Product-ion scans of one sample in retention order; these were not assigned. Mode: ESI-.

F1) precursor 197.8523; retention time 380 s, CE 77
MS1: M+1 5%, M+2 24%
45.994:3 61.988:100 197.852:5

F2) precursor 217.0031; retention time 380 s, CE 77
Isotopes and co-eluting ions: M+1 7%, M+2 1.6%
59.014:100 174.993:28 217.003:6

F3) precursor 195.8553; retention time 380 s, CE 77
61.988:100 195.856:4

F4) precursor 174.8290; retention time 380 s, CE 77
40.516:4 41.400:5 64.268:3 108.223:5 111.577:4 140.357:4 174.829:100

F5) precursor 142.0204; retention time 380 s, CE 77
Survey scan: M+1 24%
54.083:24 59.014:100 60.017:70 106.942:26

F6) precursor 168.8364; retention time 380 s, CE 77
62.101:1 74.195:2 104.838:1 124.206:2 139.422:1 168.837:100

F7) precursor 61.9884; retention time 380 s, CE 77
45.994:8 61.988:100

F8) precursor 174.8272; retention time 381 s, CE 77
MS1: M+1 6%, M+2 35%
40.587:3 44.319:4 97.748:4 155.426:4 174.829:100

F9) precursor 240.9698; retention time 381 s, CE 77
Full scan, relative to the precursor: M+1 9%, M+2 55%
55.048:15 59.014:100 78.044:11 107.136:12 112.895:14

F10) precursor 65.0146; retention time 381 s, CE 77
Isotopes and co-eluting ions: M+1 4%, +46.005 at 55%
57.122:5 65.015:100

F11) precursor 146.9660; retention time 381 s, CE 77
45.993:4 61.988:100

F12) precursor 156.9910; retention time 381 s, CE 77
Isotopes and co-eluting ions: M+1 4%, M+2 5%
40.812:6 43.730:5 44.002:6 45.891:7 59.014:100 85.490:6 93.286:5

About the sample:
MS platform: Thermo Orbitrap Exploris 240
Run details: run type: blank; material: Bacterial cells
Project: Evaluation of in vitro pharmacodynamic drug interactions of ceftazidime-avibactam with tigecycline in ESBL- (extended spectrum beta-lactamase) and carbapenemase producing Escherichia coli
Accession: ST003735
